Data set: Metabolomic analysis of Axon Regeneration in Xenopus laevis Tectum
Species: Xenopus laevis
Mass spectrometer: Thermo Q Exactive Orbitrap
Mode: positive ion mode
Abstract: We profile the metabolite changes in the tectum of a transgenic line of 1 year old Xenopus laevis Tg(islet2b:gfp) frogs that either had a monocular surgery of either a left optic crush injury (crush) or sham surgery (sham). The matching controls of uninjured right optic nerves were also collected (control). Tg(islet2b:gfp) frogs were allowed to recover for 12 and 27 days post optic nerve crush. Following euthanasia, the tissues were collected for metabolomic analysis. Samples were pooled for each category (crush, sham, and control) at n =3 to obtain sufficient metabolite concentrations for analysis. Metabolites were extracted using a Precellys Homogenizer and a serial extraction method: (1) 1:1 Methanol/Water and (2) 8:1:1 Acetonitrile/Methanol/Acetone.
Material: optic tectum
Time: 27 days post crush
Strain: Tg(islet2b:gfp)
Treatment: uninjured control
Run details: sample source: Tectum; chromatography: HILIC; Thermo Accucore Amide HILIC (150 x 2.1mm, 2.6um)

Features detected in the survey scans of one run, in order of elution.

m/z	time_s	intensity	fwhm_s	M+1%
84.5082	230	4.2e5	4	-
706.5356	230	3.9e5	5	42
786.5977	230	3.6e5	5	53
718.5718	230	3.5e5	5	45
806.5664	230	3.3e5	23	-
788.6140	230	3.1e5	5	44
782.5664	230	2.8e5	5	44
81.3937	230	2.4e5	5	-
480.2702	230	1.8e5	7	-
744.5871	230	1.7e5	4	-
730.5353	230	1.6e5	7	-
810.5979	230	1.3e5	8	-
84.5075	230	1.2e5	6	-
482.2859	230	1.2e5	5	-
371.3253	230	1.2e5	5	-
347.2243	230	9.0e4	7	-
808.5651	230	8.9e4	4	-
834.5974	230	8.7e4	30	-
368.4236	232	1.0e6	12	27
137.0454	232	8.1e5	16	-
284.2055	232	2.8e5	22	-
182.1030	232	2.5e5	14	-
167.1537	232	2.3e5	5	-
239.1479	232	2.0e5	12	-
289.2917	232	1.5e5	17	-
728.5559	232	1.1e5	12	-
340.3924	233	4.2e5	12	-
792.5509	233	3.0e5	10	50
520.3309	233	1.8e5	21	-
366.2907	233	1.8e5	18	-
154.0718	233	1.0e5	15	-
104.1071	234	4.9e5	16	-
312.3612	234	3.8e5	16	20
298.3455	234	3.2e5	16	-
326.3768	234	2.4e5	17	-
318.2779	234	2.4e5	18	21
768.5514	234	2.3e5	10	-
764.5196	234	1.7e5	10	-
388.2401	234	1.7e5	9	-
440.2659	234	1.3e5	109	-
610.3693	234	1.2e5	24	-
564.3942	234	1.1e5	9	-
766.5357	234	1.1e5	9	47
389.2557	234	1.0e5	9	-
608.3824	234	9.7e4	17	-
408.2434	235	1.1e5	18	-
750.5400	235	8.5e4	13	-
284.3382	236	2.5e5	20	-
244.2626	236	1.3e5	19	-
212.9852	236	1.1e5	23	-
314.3403	236	1.0e5	15	-
228.2314	237	8.9e5	20	-
305.3019	237	8.2e5	21	-
286.3092	237	6.5e5	21	17
288.2885	237	6.4e5	17	-
452.2657	237	5.7e5	17	-
352.1810	237	4.6e5	17	25
599.3878	237	3.3e5	29	32
349.2123	237	3.1e5	23	-
402.3562	237	2.4e5	17	25
508.3015	237	2.1e5	35	-
428.3718	237	1.9e5	16	26
430.3874	237	1.9e5	16	26
312.2155	237	1.5e5	32	-
214.2521	237	8.8e4	25	-
131.1620	238	1.9e5	25	-
369.3824	239	2.7e5	20	27
338.2594	239	1.5e5	18	-
285.3268	240	2.1e5	8	-
242.2833	240	1.9e5	22	-
284.3194	240	1.4e5	23	-
124.0867	244	7.9e5	26	-
346.2210	244	5.5e5	21	-
182.1897	244	5.1e5	37	12
230.2470	244	3.4e5	25	-
244.2262	244	2.1e5	38	-
807.5698	244	1.8e5	18	-
229.2347	244	1.3e5	17	-
780.5508	244	1.2e5	27	53
274.2730	244	1.1e5	29	-
378.3022	244	1.1e5	27	-
77.0713	244	1.1e5	14	-
651.4398	244	9.7e4	32	-
91.0543	244	9.1e4	16	-
327.2993	244	8.7e4	46	-
787.6012	244	8.6e4	13	-
299.3045	245	1.2e6	26	18
314.3040	245	8.5e5	26	20
153.1381	245	2.1e5	36	-
635.3645	245	1.7e5	26	-
212.2001	245	1.3e5	27	-
622.4054	245	9.6e4	35	-
271.2733	246	1.2e6	28	17
285.2889	246	9.1e5	27	18
140.1258	246	1.1e5	23	-
84.0577	247	6.3e5	26	-
90.0552	247	1.2e5	25	-
134.0808	248	2.1e5	22	-
139.1225	250	1.0e6	36	-
104.1071	250	8.0e5	4	-
195.1485	250	6.3e5	28	-
86.0967	250	5.7e5	9	-
101.1074	250	4.4e5	26	-
127.1227	250	3.6e5	35	-
184.1690	250	3.0e5	21	-
142.1222	250	2.8e5	39	-
142.1415	250	2.6e5	27	-
284.3383	250	2.4e5	8	-
526.2908	250	2.4e5	19	34
312.2884	250	2.4e5	26	-
226.1276	250	1.5e5	37	-
357.3460	250	1.4e5	21	-
385.3772	250	1.3e5	17	-
502.2910	250	1.3e5	19	-
330.2990	250	1.2e5	25	-
299.2682	250	1.2e5	34	-
278.0662	250	1.1e5	30	-
284.3406	250	1.1e5	8	-
228.1950	250	1.0e5	38	-
136.0865	250	9.5e4	30	-
317.3232	250	9.4e4	34	-
621.3908	252	9.0e4	9	-
282.3145	253	1.6e5	9	-
555.3618	253	1.4e5	21	-
315.2630	254	9.4e4	13	-
155.1173	255	6.7e5	27	-
216.1951	255	4.3e5	20	14
144.1378	255	2.7e5	20	-
136.1117	255	2.4e5	52	-
124.1118	255	2.3e5	45	-
131.1176	255	1.8e5	17	-
77.0713	255	1.3e5	18	-
191.1536	255	1.2e5	21	-
128.1431	255	1.1e5	22	-
363.2758	255	9.1e4	19	-
101.1092	255	9.0e4	25	-
330.3182	257	1.2e6	20	9
522.3535	257	3.8e5	13	24
494.3222	257	2.2e5	10	25
171.1486	257	2.1e5	23	-
343.2941	257	1.4e5	26	-
83.0679	257	1.3e5	22	-
302.1949	257	9.5e4	20	-
335.2446	257	9.2e4	20	-
709.4426	257	9.0e4	14	79
328.1411	257	8.7e4	22	-
496.3378	258	4.0e5	12	30
114.1276	258	3.0e5	35	-
568.3378	258	1.4e5	18	-
157.1330	258	1.3e5	15	-
606.3670	258	8.6e4	19	70
650.3933	258	8.5e4	8	65
104.1071	259	7.8e5	9	-
241.0486	259	5.1e5	7	-
144.9817	259	4.9e5	4	-
115.1229	259	4.6e5	5	-
88.1124	259	3.9e5	16	-
181.0278	259	2.9e5	5	-
222.0542	259	2.4e5	6	-
117.1021	259	1.5e5	5	-
210.1593	259	1.3e5	23	-
196.0032	261	1.2e6	6	-
237.0295	261	4.3e5	6	-
225.0712	261	2.1e5	5	-
119.1443	261	8.4e4	96	-
198.0970	263	1.2e6	7	-
324.1499	263	8.8e5	5	22
368.4236	263	8.0e5	5	24
300.2006	263	7.0e5	10	-
378.1966	263	6.8e5	5	25
352.1810	263	5.7e5	5	-
272.2573	263	4.2e5	5	-
288.2885	263	3.9e5	9	-
360.2366	263	3.9e5	5	-
346.3090	263	3.8e5	5	-
312.3612	263	3.5e5	5	-
452.2657	263	3.3e5	5	-
476.3048	263	3.2e5	6	-
340.3925	263	3.0e5	5	-
348.3247	263	3.0e5	9	-
298.3456	263	2.8e5	8	-
296.2420	263	2.7e5	37	-
620.4345	263	2.3e5	8	40
256.2625	263	2.3e5	9	-
444.3302	263	2.0e5	9	-
326.3768	263	1.9e5	12	-
146.1171	263	1.8e5	8	-
664.4606	263	1.7e5	8	-
520.3307	263	1.7e5	16	-
180.0584	263	1.6e5	8	-
564.3568	263	1.5e5	10	-
286.2729	263	1.4e5	13	-
294.2263	263	1.3e5	31	-
353.1440	263	1.2e5	14	-
336.2730	263	1.2e5	17	-
402.3562	263	1.2e5	9	-
287.3127	263	1.2e5	5	-
252.0187	263	1.2e5	7	-
533.3858	263	1.1e5	10	-
441.7862	263	1.1e5	21	-
330.2261	263	1.1e5	14	-
698.4214	263	1.0e5	15	-
196.1523	263	9.7e4	16	-
91.0544	263	9.5e4	9	-
85.0674	265	1.1e5	6	-
277.0766	265	1.0e5	12	-
144.9817	267	1.2e6	6	-
146.9799	267	6.1e5	5	-
84.0811	267	2.5e5	131	-
460.2674	267	2.3e5	9	-
680.4778	267	1.4e5	7	-
179.0631	267	1.1e5	9	-
708.5088	267	9.6e4	9	-
72.0812	268	6.0e5	68	-
241.0487	269	7.3e5	6	-
237.0296	269	5.0e5	6	-
181.0278	269	4.6e5	4	-
593.9317	269	4.5e5	4	-
212.9853	269	3.9e5	6	-
222.0543	269	3.9e5	4	-
165.0504	269	3.0e5	4	-
217.1040	269	2.8e5	4	-
225.0712	269	2.8e5	4	-
115.0865	269	2.4e5	4	-
199.9984	269	2.0e5	4	-
206.0768	269	1.8e5	7	-
261.1300	269	1.8e5	5	-
73.0765	269	1.8e5	5	-
117.1022	269	1.7e5	9	-
200.0224	269	1.7e5	4	-
256.0241	269	1.6e5	5	-
214.9823	269	1.3e5	5	-
202.9935	269	1.2e5	5	-
224.9619	269	1.1e5	6	-
227.0331	269	1.1e5	5	-
197.1278	269	9.6e4	17	-
550.8722	270	1.1e6	4	17
540.8879	270	1.1e6	4	-
133.0757	270	1.0e6	12	-
537.8766	270	9.3e5	4	-
202.1794	270	8.5e5	4	-
576.9081	270	6.7e5	5	-
597.8979	270	6.3e5	7	-
571.9301	270	6.0e5	5	-
562.8925	270	5.5e5	4	-
523.8609	270	5.3e5	8	-
581.9143	270	5.0e5	8	-
240.0268	270	4.6e5	6	-
215.9826	270	4.1e5	7	-
305.3020	270	4.0e5	8	-
595.9298	270	3.9e5	4	-
552.9081	270	3.8e5	6	-
526.8724	270	3.4e5	5	-
432.2787	270	3.3e5	5	-
605.9142	270	3.3e5	5	-
557.9144	270	3.1e5	5	-
567.8988	270	3.0e5	5	-
650.4367	270	2.8e5	34	-
583.8826	270	2.8e5	5	-
432.2364	270	2.5e5	9	-
591.8987	270	2.5e5	5	-
538.8924	270	2.5e5	5	-
536.8567	270	2.4e5	5	-
548.8768	270	2.4e5	5	-
514.3145	270	2.4e5	6	-
211.1434	270	2.3e5	6	-
546.8777	270	1.9e5	5	-
522.3175	270	1.7e5	10	-
242.0223	270	1.6e5	7	-
610.3693	270	1.6e5	10	-
614.9245	270	1.6e5	5	-
535.8813	270	1.6e5	5	-
560.8933	270	1.5e5	7	-
217.9778	270	1.5e5	6	-
203.9948	270	1.5e5	10	-
393.2844	270	1.5e5	7	-
551.8570	270	1.4e5	5	-
421.3157	270	1.3e5	12	-
654.3952	270	1.3e5	12	-
574.9094	270	1.2e5	5	-
595.9025	270	1.2e5	5	-
440.4081	270	1.1e5	12	-
227.9591	270	9.9e4	8	-
172.1326	270	9.4e4	28	-
579.9175	270	9.4e4	5	-
399.2490	270	9.1e4	8	-
482.4033	270	8.8e4	8	-
568.3379	271	8.9e4	12	-
760.5824	273	6.2e5	12	-
271.2733	273	3.9e5	10	-
299.3046	273	3.7e5	10	-
496.3378	273	3.3e5	14	31
314.3040	273	2.8e5	13	-
522.3535	273	2.8e5	13	36
313.3200	273	2.6e5	13	-
494.3222	273	2.1e5	12	28
196.1438	273	1.4e5	13	-
343.2942	273	1.3e5	14	-
127.0863	273	1.2e5	49	-
526.2909	273	1.1e5	10	-
191.1536	273	9.2e4	9	-
143.1175	274	6.0e5	12	-
148.0963	274	3.6e5	12	-
144.1378	274	3.2e5	15	-
159.1123	274	2.1e5	31	-
87.0556	274	2.1e5	40	-
210.1593	274	1.7e5	10	-
113.0709	274	1.4e5	14	-
225.1589	274	9.5e4	12	-
101.1092	274	8.9e4	12	-
330.2990	274	8.7e4	14	-
134.0808	275	3.4e5	20	-
164.0912	275	2.8e5	14	-
83.0683	275	1.4e5	14	-
317.2786	275	1.4e5	13	-
345.3098	275	9.7e4	12	-
101.0710	276	4.6e5	92	-
98.0966	277	1.7e5	49	-
155.1173	278	4.9e5	15	-
88.1124	278	4.0e5	12	-
216.1951	278	3.1e5	12	-
127.1227	278	2.7e5	16	-
99.0918	278	1.9e5	15	-
182.1282	278	1.9e5	14	-
123.0915	278	1.9e5	14	-
178.1220	278	1.4e5	14	-
315.2630	278	1.4e5	13	-
312.2156	278	1.3e5	10	-
119.1258	279	1.2e6	22	-
337.1450	279	1.0e6	9	23
129.1019	279	8.7e5	36	-
114.1106	279	4.4e5	22	-
141.1018	279	3.0e5	29	-
170.1282	279	2.0e5	20	-
380.2123	279	1.6e5	8	-
114.0913	279	1.5e5	107	-
166.1221	279	1.5e5	14	-
226.1277	279	1.3e5	16	-
239.2239	279	1.1e5	9	-
284.3381	279	9.8e4	12	-
206.1744	279	9.5e4	5	-
336.2730	279	8.6e4	14	-
70.0656	279	8.6e4	76	-
158.1283	280	9.2e4	12	-
224.1749	280	8.8e4	25	-
155.0866	282	8.2e5	6	-
100.0871	282	6.1e5	24	-
196.1568	282	2.7e5	6	-
85.0763	282	2.4e5	22	-
102.1296	282	2.2e5	9	-
252.1827	282	1.3e5	13	-
117.1133	283	7.0e5	7	-
91.1134	284	8.6e5	60	-
164.0912	284	2.0e5	22	-
81.0463	287	9.4e4	17	-
117.1134	288	8.7e5	9	-
296.2088	288	6.9e5	12	16
254.1588	288	6.0e5	18	12
212.1516	288	4.4e5	5	-
168.1256	288	3.5e5	23	-
168.1126	288	2.9e5	24	-
160.1327	288	2.6e5	19	-
135.1139	288	2.5e5	15	-
322.2397	288	1.6e5	18	-
140.1178	288	1.6e5	18	-
172.1690	288	1.4e5	24	-
109.0760	288	1.3e5	31	-
139.0861	288	1.1e5	20	-
358.2057	288	1.1e5	34	-
198.1538	288	8.7e4	8	-
119.1195	288	8.4e4	22	-
130.1223	289	1.8e5	20	-
89.0793	289	1.5e5	21	-
179.1480	289	1.4e5	18	-
236.1291	289	1.2e5	5	-
171.1122	289	1.1e5	22	-
254.1396	289	1.0e5	10	-
214.1487	289	9.6e4	15	-
83.0563	290	2.1e5	6	-
77.0713	290	1.1e5	10	-
83.0687	290	9.0e4	6	-
102.1299	291	1.2e5	19	-
210.1380	291	1.0e5	22	-
427.2442	293	8.5e4	15	-
84.0577	294	4.3e5	5	-
521.3332	294	3.4e5	16	32
499.3721	294	1.8e5	9	-
165.0504	294	1.4e5	21	-
441.3306	294	1.4e5	14	26
486.3599	294	9.7e4	17	-
384.7705	294	9.7e4	7	67
206.0768	294	9.3e4	25	-
535.3487	294	9.0e4	12	-
446.2579	294	8.8e4	13	-
103.1316	295	5.0e5	4	-
77.0713	295	1.1e5	4	-
101.1155	297	4.3e5	13	-
134.0808	297	3.1e5	14	-
176.0911	297	1.1e5	65	-
103.0584	299	1.1e5	32	-
